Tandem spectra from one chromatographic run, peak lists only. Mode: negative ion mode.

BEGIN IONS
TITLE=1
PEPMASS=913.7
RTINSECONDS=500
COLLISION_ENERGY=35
913.4 100
605.0 52
436.7 6
635.0 4
346.6 3
655.0 2
694.9 2
448.6 1
394.7 1
END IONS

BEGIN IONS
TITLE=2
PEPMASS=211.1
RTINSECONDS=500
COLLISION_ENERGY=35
190.4 100
136.3 85
182.4 75
170.4 54
150.5 41
155.9 39
166.5 37
146.3 28
142.4 26
147.0 22
END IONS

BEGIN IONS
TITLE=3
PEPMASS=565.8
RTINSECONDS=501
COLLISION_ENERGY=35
565.5 100
381.5 24
525.6 22
465.5 19
545.6 19
353.5 17
401.4 16
505.6 16
304.0 14
375.6 14
END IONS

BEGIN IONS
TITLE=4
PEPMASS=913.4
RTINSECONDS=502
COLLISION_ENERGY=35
913.4 100
605.0 55
635.0 9
436.6 8
655.1 7
346.6 6
326.8 2
857.3 2
386.7 2
448.5 2
END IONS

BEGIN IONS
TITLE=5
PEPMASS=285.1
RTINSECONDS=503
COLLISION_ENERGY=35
244.5 100
264.3 58
216.3 47
180.4 33
194.7 26
152.3 25
222.4 21
224.3 21
220.4 19
176.4 18
END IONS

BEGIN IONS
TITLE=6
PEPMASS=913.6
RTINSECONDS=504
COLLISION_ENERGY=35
913.3 100
604.9 63
635.0 8
436.7 7
655.0 6
346.5 5
394.5 2
606.5 2
695.0 2
END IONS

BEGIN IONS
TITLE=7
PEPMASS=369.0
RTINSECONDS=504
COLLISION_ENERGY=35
328.5 100
348.4 80
308.3 48
244.2 36
178.4 29
264.4 26
284.4 23
282.2 21
310.4 21
300.5 21
END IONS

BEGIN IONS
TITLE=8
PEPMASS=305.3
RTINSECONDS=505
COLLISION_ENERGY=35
244.4 100
284.3 72
264.6 61
200.3 57
202.1 46
198.3 38
220.3 34
240.4 34
180.7 31
216.4 28
END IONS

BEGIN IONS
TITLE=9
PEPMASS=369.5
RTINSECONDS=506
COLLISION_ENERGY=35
329.4 100
217.2 61
309.3 61
353.8 61
265.7 57
349.4 50
130.2 43
301.5 41
308.4 39
188.2 27
END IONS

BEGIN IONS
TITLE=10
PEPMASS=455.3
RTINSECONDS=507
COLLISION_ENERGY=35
310.4 100
434.5 76
394.5 69
330.4 65
354.5 44
334.5 35
306.4 32
414.5 28
386.5 27
346.4 25
END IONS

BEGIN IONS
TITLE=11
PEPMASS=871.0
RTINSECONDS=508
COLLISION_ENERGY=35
810.7 100
870.9 72
328.3 71
730.7 69
362.6 63
364.4 62
666.6 61
452.3 51
520.4 47
646.5 44
END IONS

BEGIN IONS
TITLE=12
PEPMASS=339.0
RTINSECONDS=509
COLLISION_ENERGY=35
298.3 100
318.3 86
162.5 46
254.5 36
278.3 31
214.3 29
258.4 22
232.5 20
182.0 17
186.4 15
END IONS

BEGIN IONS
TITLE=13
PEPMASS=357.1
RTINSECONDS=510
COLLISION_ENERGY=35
316.5 100
336.5 42
312.5 16
296.5 11
310.4 11
232.5 10
204.4 9
328.4 8
338.2 8
192.1 7
END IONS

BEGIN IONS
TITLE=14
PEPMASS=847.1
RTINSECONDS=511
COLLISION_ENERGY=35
846.8 100
622.6 70
562.6 66
346.5 51
624.6 42
582.5 37
662.5 36
362.6 33
522.5 30
304.3 29
END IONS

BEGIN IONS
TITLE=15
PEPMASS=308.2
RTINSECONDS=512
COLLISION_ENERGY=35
308.3 100
267.5 90
247.4 80
287.4 67
219.3 57
223.4 57
263.4 45
203.4 41
204.3 41
279.2 30
END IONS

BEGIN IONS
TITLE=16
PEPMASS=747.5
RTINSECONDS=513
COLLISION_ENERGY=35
687.0 100
687.6 95
308.4 79
512.9 79
727.7 79
328.5 76
747.6 76
358.3 63
666.9 63
493.4 55
END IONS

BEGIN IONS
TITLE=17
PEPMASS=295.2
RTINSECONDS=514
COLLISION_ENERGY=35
230.5 100
274.5 84
254.4 82
234.3 57
266.3 49
206.3 41
276.4 41
210.6 32
182.1 30
244.7 24
END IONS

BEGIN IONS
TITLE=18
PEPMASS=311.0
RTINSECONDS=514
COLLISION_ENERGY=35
270.4 100
250.4 60
274.3 53
292.3 44
290.4 40
246.4 31
242.4 31
210.4 25
186.1 21
295.5 20
END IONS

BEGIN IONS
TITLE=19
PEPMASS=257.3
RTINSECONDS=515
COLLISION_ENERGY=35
154.3 100
196.5 73
238.3 29
216.2 26
236.5 19
136.2 17
142.5 8
148.2 8
155.0 8
192.4 8
END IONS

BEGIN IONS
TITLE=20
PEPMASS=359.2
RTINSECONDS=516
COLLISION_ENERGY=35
338.4 100
318.4 69
298.3 65
254.4 64
310.4 25
316.2 22
232.3 21
278.4 18
319.8 15
340.3 15
END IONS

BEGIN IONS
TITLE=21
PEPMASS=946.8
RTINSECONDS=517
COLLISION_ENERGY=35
826.9 100
544.6 80
476.4 72
525.5 56
667.8 56
946.9 52
485.5 48
702.8 48
740.6 48
906.7 48
END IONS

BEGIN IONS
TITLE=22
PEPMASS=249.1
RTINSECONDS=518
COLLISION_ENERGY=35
228.6 100
208.3 69
144.4 37
164.3 36
160.5 33
154.5 28
188.4 22
220.8 22
166.3 18
184.6 18
END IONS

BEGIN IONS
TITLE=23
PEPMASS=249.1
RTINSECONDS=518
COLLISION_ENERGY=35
228.4 100
144.4 26
208.3 25
180.5 24
164.6 23
182.1 20
200.4 19
204.5 11
188.5 10
204.1 10
END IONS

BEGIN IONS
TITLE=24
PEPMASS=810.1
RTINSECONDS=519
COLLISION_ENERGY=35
561.4 100
649.6 87
348.2 77
402.6 71
645.5 71
412.8 65
709.7 61
537.8 58
723.2 48
418.3 45
END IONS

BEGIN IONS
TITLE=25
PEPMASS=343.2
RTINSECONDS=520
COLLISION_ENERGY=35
322.5 100
302.4 59
282.3 54
254.3 31
343.5 30
238.5 28
240.6 28
216.2 19
296.6 16
256.4 15
END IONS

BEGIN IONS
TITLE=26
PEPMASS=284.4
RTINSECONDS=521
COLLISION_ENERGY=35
284.5 100
264.4 98
216.5 78
244.3 38
180.4 33
256.4 30
152.5 29
243.5 26
196.3 22
236.3 20
END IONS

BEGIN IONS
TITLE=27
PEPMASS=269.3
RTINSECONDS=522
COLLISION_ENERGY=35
228.5 100
164.5 70
248.3 46
182.2 26
184.5 23
180.3 17
220.1 17
160.4 15
224.3 14
201.4 13
END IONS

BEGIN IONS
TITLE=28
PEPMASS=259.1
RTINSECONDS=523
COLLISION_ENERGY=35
154.4 100
198.3 84
174.3 81
238.4 62
218.5 39
194.3 32
230.4 32
156.3 23
210.6 16
152.2 15
END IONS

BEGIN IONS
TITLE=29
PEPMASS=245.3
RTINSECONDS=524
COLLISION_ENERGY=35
204.5 100
180.4 97
224.5 88
216.3 41
178.3 38
184.2 35
196.7 35
245.3 21
160.4 16
200.2 10
END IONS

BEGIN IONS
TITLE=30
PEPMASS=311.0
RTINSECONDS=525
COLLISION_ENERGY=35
274.2 100
290.4 97
250.3 95
270.4 60
204.4 40
226.4 38
292.2 35
225.0 33
206.4 31
182.6 30
END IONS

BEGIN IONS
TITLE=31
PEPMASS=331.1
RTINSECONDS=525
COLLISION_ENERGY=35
310.4 100
290.3 37
270.4 23
250.2 16
224.4 16
331.5 14
234.2 13
206.3 9
226.3 8
168.3 8
END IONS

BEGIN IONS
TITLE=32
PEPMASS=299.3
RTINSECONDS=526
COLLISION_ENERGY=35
196.3 100
238.4 77
154.2 34
278.5 18
239.9 8
252.6 8
218.3 7
156.0 7
283.1 6
192.5 5
END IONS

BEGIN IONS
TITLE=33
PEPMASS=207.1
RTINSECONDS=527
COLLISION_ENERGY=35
167.3 100
186.3 80
162.3 63
178.5 55
142.2 43
207.4 41
151.6 29
140.4 24
163.1 22
207.1 20
END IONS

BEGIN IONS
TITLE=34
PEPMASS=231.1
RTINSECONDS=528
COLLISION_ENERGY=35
210.4 100
190.2 42
182.4 31
184.3 30
170.3 23
191.0 20
202.5 15
183.0 12
212.4 12
162.3 9
END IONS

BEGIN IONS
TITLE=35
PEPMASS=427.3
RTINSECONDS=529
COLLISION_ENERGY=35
346.5 100
302.6 70
282.4 48
226.3 43
406.4 39
322.5 35
366.6 30
386.5 19
318.3 13
326.4 11
END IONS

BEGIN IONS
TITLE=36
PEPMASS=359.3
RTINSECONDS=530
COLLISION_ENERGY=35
338.4 100
318.4 85
254.4 55
278.4 50
298.5 49
356.6 45
316.4 22
250.5 20
330.6 18
274.2 15
END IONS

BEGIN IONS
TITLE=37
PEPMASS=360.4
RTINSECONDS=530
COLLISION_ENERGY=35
360.5 100
340.4 57
320.4 38
300.5 31
144.5 24
342.5 11
299.8 11
357.4 10
332.4 9
102.2 8
END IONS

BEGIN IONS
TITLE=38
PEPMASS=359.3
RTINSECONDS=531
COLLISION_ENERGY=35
359.6 100
338.4 66
254.4 58
298.2 42
318.5 36
356.6 31
316.5 22
170.2 14
186.2 11
273.9 10
END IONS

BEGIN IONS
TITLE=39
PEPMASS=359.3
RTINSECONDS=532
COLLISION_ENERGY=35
338.4 100
318.4 56
298.4 51
254.3 39
316.6 39
214.2 24
274.3 8
330.9 3
END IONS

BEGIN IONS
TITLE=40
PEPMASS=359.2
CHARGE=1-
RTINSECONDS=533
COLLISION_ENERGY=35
356.6 100
338.4 25
318.5 24
276.4 14
266.2 5
204.1 4
186.2 2
278.7 2
285.1 2
END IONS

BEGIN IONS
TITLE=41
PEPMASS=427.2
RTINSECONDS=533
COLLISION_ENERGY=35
406.5 100
346.5 50
366.6 41
322.5 38
302.3 34
340.4 23
274.2 12
319.8 12
354.4 12
338.2 11
END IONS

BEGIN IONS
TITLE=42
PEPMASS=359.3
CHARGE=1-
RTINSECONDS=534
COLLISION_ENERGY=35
356.6 100
318.5 42
276.4 36
254.4 31
342.5 23
274.4 17
338.4 14
192.0 10
171.2 8
338.8 5
END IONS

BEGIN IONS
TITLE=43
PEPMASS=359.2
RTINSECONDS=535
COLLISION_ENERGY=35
318.5 100
298.2 88
338.4 86
274.3 61
254.2 43
310.5 26
313.0 26
316.6 22
206.2 20
226.3 19
END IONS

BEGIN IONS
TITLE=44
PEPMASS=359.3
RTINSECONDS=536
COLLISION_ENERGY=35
318.4 100
254.4 80
338.4 77
356.4 37
316.2 12
298.2 7
256.3 3
END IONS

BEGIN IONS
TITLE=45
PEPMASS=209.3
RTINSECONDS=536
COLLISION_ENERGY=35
188.4 100
144.1 92
180.3 82
172.3 72
168.3 67
124.4 66
120.2 56
136.2 36
154.1 34
145.0 30
END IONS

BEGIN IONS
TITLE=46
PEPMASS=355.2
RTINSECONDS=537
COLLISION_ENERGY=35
334.4 100
314.4 86
282.7 36
204.4 35
306.4 33
210.3 31
230.2 26
250.6 23
355.2 23
194.6 14
END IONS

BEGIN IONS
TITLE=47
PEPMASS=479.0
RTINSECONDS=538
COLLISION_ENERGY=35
358.5 100
352.3 72
334.5 60
374.4 50
438.4 47
458.4 47
314.3 44
308.4 43
354.5 38
330.4 36
END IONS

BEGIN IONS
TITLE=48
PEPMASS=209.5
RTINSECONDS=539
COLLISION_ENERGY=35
171.5 100
209.4 75
181.2 27
145.3 12
124.1 9
155.5 7
164.5 7
136.3 6
168.5 5
144.2 4
END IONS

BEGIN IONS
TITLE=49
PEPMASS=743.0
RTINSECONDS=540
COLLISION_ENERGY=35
742.8 100
642.6 90
478.4 85
494.5 80
364.8 65
662.5 60
350.3 53
558.6 53
301.0 50
518.5 48
END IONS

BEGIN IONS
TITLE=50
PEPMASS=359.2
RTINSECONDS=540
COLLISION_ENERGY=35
338.4 100
318.5 81
298.4 62
254.3 40
314.4 23
316.5 21
274.4 20
278.5 17
330.5 12
206.3 12
END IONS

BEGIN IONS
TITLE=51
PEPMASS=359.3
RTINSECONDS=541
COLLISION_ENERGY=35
338.4 100
254.3 77
318.4 73
298.4 52
274.4 40
294.6 29
312.6 27
278.5 22
299.6 20
168.4 19
END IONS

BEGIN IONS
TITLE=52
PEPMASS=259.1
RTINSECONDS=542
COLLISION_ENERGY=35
174.3 100
154.4 77
198.4 55
238.3 54
218.3 32
192.4 17
190.4 14
178.4 13
150.2 12
172.3 12
END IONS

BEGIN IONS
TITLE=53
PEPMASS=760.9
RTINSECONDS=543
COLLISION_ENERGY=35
715.0 100
760.6 64
531.0 63
476.5 48
636.8 38
417.8 34
496.5 34
516.6 34
660.6 34
374.5 31
END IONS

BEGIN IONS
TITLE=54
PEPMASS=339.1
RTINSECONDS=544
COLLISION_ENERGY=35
318.4 100
298.4 84
162.5 42
254.3 39
278.5 31
232.4 20
164.6 19
320.2 17
234.5 17
270.5 15
END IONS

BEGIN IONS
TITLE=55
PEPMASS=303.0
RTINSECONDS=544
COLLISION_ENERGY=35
196.3 100
282.4 45
256.4 35
154.3 34
222.4 22
198.3 19
216.4 18
238.4 15
262.4 14
178.4 12
END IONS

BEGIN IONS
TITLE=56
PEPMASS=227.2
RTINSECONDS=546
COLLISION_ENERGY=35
162.3 100
142.3 91
206.4 76
186.3 35
140.5 30
177.7 25
154.5 17
227.2 16
182.5 13
164.5 12
END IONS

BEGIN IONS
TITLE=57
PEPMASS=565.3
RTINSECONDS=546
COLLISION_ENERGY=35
340.4 100
504.5 81
380.5 74
420.4 72
444.6 69
372.4 64
400.4 64
300.5 63
418.2 63
544.5 60
END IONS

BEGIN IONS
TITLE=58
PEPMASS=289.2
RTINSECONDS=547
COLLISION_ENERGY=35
204.4 100
268.4 91
248.3 84
232.2 71
228.4 53
184.4 44
164.4 35
224.2 32
234.1 30
240.5 26
END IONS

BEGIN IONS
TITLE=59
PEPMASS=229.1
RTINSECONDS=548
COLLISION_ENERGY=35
208.3 100
180.5 56
188.2 30
166.4 27
200.5 27
168.3 15
120.3 9
122.3 9
148.3 9
210.5 6
END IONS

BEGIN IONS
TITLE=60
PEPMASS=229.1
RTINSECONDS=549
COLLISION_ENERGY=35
208.3 100
188.5 84
180.3 42
140.3 37
166.5 28
184.4 25
168.3 24
182.4 22
186.2 18
160.5 17
END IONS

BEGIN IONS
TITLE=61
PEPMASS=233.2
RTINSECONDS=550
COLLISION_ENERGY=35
214.4 100
212.3 25
192.4 24
186.9 24
186.3 18
172.4 15
147.3 13
204.3 11
166.4 10
168.2 9
END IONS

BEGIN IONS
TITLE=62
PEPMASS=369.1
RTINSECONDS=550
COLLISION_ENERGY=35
328.4 100
348.5 80
244.4 44
308.4 30
264.3 27
300.6 25
216.2 17
284.2 15
224.5 15
304.4 15
END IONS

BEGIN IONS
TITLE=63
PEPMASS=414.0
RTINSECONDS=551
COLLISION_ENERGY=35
333.5 100
365.4 66
245.9 64
156.2 63
373.4 59
199.4 54
327.3 54
269.3 52
329.5 39
130.3 36
END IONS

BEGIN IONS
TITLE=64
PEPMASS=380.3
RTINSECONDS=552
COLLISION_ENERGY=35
206.7 100
359.5 79
319.6 52
331.3 45
333.7 39
299.4 38
339.4 35
360.3 27
380.4 21
162.4 20
END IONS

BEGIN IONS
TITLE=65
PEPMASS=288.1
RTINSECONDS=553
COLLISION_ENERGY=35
267.5 100
233.2 98
202.9 93
220.4 79
133.2 62
247.6 45
229.6 24
114.6 21
133.9 21
132.6 19
END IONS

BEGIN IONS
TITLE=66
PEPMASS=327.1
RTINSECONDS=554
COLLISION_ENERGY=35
306.4 100
242.4 97
307.2 25
286.4 22
266.5 21
202.3 17
246.3 14
222.5 13
172.1 13
278.3 12
END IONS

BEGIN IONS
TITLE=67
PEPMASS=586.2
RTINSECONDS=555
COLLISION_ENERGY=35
305.8 100
505.6 34
465.5 28
383.6 20
565.7 20
306.3 20
479.5 20
309.6 19
339.4 18
425.3 17
END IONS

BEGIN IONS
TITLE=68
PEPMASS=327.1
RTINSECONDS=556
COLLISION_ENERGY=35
306.4 100
242.4 50
266.4 27
286.5 23
218.2 17
262.3 14
282.7 12
202.3 11
182.3 6
308.1 6
END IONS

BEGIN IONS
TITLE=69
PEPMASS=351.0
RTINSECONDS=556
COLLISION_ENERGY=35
330.5 100
310.4 55
246.5 36
282.4 26
206.3 20
302.6 18
290.4 15
198.4 10
186.2 10
226.5 9
END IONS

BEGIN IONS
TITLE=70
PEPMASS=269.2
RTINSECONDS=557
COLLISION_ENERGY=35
248.4 100
164.4 66
228.3 59
250.7 27
188.5 26
184.7 22
224.4 18
220.4 17
116.3 15
222.7 15
END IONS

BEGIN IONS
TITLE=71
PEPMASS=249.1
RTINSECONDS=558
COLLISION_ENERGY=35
228.1 100
188.1 50
208.4 50
184.4 37
182.4 12
192.4 10
144.4 8
221.1 7
END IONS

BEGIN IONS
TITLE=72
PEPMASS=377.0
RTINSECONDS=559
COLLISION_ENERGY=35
316.4 100
356.5 64
336.5 37
232.4 17
308.3 14
252.3 14
312.4 12
288.3 12
358.5 11
328.4 11
END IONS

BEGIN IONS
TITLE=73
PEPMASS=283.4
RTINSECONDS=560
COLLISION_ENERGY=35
262.5 100
133.1 33
END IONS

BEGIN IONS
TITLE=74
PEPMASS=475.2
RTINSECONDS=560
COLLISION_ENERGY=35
414.3 100
394.5 90
454.5 90
330.4 75
434.3 58
213.6 58
374.5 54
350.5 47
310.4 41
282.8 39
END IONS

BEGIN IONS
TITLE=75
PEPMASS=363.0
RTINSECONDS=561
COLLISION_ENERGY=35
342.3 100
322.3 98
316.5 75
302.4 68
274.2 26
298.2 26
232.3 23
282.3 18
236.3 17
254.4 17
END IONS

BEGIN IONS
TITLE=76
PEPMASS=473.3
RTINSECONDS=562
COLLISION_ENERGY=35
432.5 100
328.7 54
372.4 49
374.6 49
306.3 42
328.3 40
308.3 37
412.5 36
452.5 36
408.7 31
END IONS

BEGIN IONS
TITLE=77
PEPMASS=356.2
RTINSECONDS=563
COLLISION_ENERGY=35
335.4 100
315.4 93
295.4 35
309.8 34
231.4 27
275.4 24
297.3 22
211.3 19
251.5 17
307.2 17
END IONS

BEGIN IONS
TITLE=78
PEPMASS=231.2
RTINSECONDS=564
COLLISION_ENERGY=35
210.4 100
190.2 66
182.4 46
190.8 37
140.1 32
184.4 32
162.3 19
170.8 17
202.3 14
166.4 9
END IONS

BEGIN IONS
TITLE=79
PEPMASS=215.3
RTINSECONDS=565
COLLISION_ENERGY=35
154.3 100
156.3 67
136.3 23
157.3 17
215.6 10
155.3 5
END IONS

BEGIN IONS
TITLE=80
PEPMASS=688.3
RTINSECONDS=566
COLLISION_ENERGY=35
472.7 100
485.2 26
524.7 25
279.6 18
390.4 17
342.5 16
371.6 14
523.6 14
487.3 13
410.5 12
END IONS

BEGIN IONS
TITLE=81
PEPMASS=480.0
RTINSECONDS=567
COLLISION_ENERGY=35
399.5 100
439.4 95
405.7 91
419.4 64
459.4 62
379.5 60
375.6 54
359.5 46
307.7 45
315.6 44
END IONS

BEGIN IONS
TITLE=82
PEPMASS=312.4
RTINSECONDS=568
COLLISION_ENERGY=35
292.5 100
272.2 51
264.3 43
180.5 29
263.7 25
187.1 19
138.1 16
164.2 13
END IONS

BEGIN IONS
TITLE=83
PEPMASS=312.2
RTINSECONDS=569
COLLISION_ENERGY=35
138.4 100
293.2 64
263.7 51
275.1 33
291.3 33
251.3 28
265.9 24
277.1 15
183.1 11
223.2 10
END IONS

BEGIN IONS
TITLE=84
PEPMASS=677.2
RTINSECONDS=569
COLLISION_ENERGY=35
552.5 100
476.3 92
512.5 87
576.5 78
656.6 77
384.6 75
334.1 70
616.6 68
314.3 63
432.2 63
END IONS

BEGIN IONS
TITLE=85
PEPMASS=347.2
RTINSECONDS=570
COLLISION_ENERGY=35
306.4 100
326.4 75
240.4 44
198.4 21
242.7 17
222.3 14
286.3 13
347.4 11
238.5 11
266.5 11
END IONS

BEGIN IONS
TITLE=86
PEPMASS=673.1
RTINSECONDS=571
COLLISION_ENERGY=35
448.2 100
468.5 57
488.5 45
632.7 43
612.6 43
334.3 40
434.5 40
572.5 38
486.4 35
298.3 34
END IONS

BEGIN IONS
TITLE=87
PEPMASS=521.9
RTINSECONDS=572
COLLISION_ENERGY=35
521.5 100
441.5 27
461.4 26
501.6 23
481.5 20
377.6 18
357.4 17
397.4 17
421.5 16
417.5 14
END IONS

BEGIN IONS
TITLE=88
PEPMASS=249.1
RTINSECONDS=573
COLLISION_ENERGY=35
228.3 100
184.3 64
180.0 32
204.5 32
176.7 28
164.3 24
200.8 24
208.4 24
160.4 21
132.1 13
END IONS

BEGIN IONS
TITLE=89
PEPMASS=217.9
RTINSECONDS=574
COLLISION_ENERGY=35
171.4 100
155.4 21
109.4 4
END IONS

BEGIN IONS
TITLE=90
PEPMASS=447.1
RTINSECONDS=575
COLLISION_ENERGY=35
426.4 100
386.5 60
406.4 56
322.4 56
366.4 52
302.3 44
342.5 40
340.4 28
303.8 27
300.5 27
END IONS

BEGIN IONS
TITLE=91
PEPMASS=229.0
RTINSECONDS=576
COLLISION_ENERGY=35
208.5 100
184.5 61
180.4 46
188.4 45
160.3 26
166.4 25
120.2 21
132.4 21
144.3 19
210.3 18
END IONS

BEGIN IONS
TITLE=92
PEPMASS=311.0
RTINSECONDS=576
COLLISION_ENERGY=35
290.3 100
274.2 75
270.2 70
292.2 60
311.4 52
250.4 41
242.5 33
222.3 32
204.5 30
178.5 29
END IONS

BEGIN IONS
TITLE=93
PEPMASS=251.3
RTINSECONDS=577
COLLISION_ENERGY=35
230.4 100
210.4 82
190.4 62
222.4 54
178.5 43
211.4 34
251.3 34
182.5 24
214.5 17
206.4 15
END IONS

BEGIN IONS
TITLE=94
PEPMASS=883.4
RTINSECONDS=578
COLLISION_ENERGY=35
883.3 100
416.7 56
302.7 29
578.9 11
600.8 5
280.6 3
303.5 3
596.8 3
438.8 2
314.7 2
END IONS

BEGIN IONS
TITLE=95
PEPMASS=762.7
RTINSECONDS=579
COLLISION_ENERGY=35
762.7 100
490.3 55
682.6 46
388.3 37
742.6 34
558.8 33
563.2 31
546.5 30
352.4 29
310.3 27
END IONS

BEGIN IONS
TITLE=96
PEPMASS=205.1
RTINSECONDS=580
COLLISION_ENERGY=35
164.3 100
164.8 52
184.4 46
120.2 37
116.4 33
163.6 31
144.5 30
160.1 25
156.3 23
140.2 21
END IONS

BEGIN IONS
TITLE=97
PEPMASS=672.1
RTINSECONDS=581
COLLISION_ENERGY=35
671.8 100
651.6 39
354.5 39
427.4 36
551.5 28
334.6 26
417.2 22
322.3 21
503.4 21
314.5 19
END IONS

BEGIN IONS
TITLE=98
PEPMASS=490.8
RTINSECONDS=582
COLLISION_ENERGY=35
490.5 100
366.4 41
470.5 38
450.3 32
430.4 22
306.4 21
410.5 19
346.5 19
364.3 17
326.5 16
END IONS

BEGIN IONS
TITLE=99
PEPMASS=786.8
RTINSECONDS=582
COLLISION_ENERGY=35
786.7 100
522.5 65
542.5 61
622.6 60
642.8 59
582.6 55
356.4 51
516.6 50
726.7 46
418.4 45
END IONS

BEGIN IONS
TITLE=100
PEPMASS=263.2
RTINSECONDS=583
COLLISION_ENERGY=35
242.4 100
222.4 59
178.4 21
202.4 18
218.2 14
110.5 12
194.3 11
214.3 11
156.3 8
198.4 8
END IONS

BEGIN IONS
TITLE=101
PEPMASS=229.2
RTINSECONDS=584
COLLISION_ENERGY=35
208.6 100
180.4 75
188.2 34
166.6 25
124.2 21
132.2 21
164.4 18
166.0 18
200.5 12
122.5 11
END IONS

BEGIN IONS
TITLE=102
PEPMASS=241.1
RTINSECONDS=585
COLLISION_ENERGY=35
220.4 100
132.5 88
196.4 62
116.3 47
154.3 33
192.6 32
180.4 27
200.4 23
156.4 22
155.2 17
END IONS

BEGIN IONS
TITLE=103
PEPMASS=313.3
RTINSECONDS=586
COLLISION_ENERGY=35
292.4 100
272.4 89
188.5 49
208.4 47
244.4 45
264.4 39
168.2 25
248.4 25
313.7 23
228.5 23
END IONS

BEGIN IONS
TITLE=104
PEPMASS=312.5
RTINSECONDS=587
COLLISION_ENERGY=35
312.4 100
272.4 27
292.3 14
188.7 13
228.3 11
208.2 8
264.1 8
138.2 8
244.3 7
294.3 7
END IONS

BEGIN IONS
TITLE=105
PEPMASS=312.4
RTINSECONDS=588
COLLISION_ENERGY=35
138.2 100
250.7 35
272.3 34
252.3 31
264.4 29
292.3 27
180.9 23
294.4 19
170.0 18
183.4 18
END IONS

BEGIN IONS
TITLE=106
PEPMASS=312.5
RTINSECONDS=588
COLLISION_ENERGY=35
312.5 100
292.4 14
232.3 8
188.2 8
160.8 7
272.3 7
252.2 6
228.3 5
225.1 5
244.3 5
END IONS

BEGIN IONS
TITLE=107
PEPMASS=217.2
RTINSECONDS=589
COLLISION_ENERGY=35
176.5 100
132.4 85
196.4 84
198.4 28
156.2 27
112.3 21
171.3 19
152.2 17
172.3 16
170.6 13
END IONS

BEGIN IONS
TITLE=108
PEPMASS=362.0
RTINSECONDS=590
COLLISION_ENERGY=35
301.4 100
321.5 79
341.4 61
317.8 39
281.4 34
137.1 25
242.0 23
315.4 20
193.5 19
333.5 12
END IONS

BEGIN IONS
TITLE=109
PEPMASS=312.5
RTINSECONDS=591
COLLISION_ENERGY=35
292.4 100
272.3 53
196.3 34
138.4 30
244.7 25
252.5 25
264.8 21
294.3 21
232.3 18
216.2 12
END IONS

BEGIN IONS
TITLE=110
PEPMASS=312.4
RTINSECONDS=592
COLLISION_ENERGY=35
312.5 100
292.5 20
272.3 17
265.7 12
263.5 10
292.2 9
208.2 6
185.0 3
223.8 3
266.2 3
END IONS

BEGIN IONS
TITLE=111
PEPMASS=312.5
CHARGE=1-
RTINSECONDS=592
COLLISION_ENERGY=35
312.4 100
292.4 57
263.9 42
216.6 26
140.4 24
272.0 19
208.6 17
204.4 15
228.3 12
273.6 12
END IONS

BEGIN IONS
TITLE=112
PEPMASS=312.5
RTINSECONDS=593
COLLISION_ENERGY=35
292.5 100
232.2 48
244.4 46
252.7 34
224.3 32
196.5 28
272.3 28
294.5 28
266.2 23
228.7 22
END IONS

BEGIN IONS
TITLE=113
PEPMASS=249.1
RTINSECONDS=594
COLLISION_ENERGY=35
228.6 100
116.2 32
160.5 31
208.4 29
200.3 19
158.6 14
130.4 10
180.7 10
230.4 8
END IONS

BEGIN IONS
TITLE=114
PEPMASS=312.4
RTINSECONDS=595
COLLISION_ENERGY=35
138.3 100
292.5 89
208.4 86
294.3 80
228.6 79
207.1 75
210.5 68
272.4 68
291.4 64
224.9 54
END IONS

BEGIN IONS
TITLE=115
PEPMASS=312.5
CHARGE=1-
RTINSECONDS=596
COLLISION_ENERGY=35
312.4 100
272.3 86
292.4 59
208.5 52
244.4 42
252.2 42
216.4 38
226.4 31
206.3 23
222.5 20
END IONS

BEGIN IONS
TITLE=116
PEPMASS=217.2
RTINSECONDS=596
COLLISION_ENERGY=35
196.3 100
156.2 72
152.3 55
176.2 31
170.6 31
188.4 26
198.3 23
166.0 20
128.3 19
188.9 14
END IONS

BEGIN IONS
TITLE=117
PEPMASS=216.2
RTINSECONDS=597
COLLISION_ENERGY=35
155.4 100
156.4 26
157.5 23
195.5 8
154.2 8
153.5 4
128.3 4
197.2 3
END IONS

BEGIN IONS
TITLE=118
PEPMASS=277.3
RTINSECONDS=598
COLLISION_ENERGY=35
192.3 100
256.4 32
236.5 31
212.4 28
232.4 24
204.4 17
188.4 16
277.3 15
228.2 13
152.5 12
END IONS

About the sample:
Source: Mus musculus
Mass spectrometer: ABI Sciex 5500 QTrap
Preparation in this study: Lens homogenized in PBS, chloroform/methanol extraction with NaCl phase separation, dried organic phase reconstituted in chloroform/methanol; reversed-phase C18 LC, negative mode on ABI Sciex 5500 QTrap (EMS with IDA, precursor scans).
Material: embryonic eye lens
Genotype: wild type
Time: embryonic day 18.5
Method: EMS with IDA, negative mode, C18
Run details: chromatography: Reversed phase; Thermo Accucore C18 (100 x 4.6mm, 2um)
Dataset: Deficiency in glutathione peroxidase 4 (GPX4) results in abnormal lens development and newborn cataract
Accession: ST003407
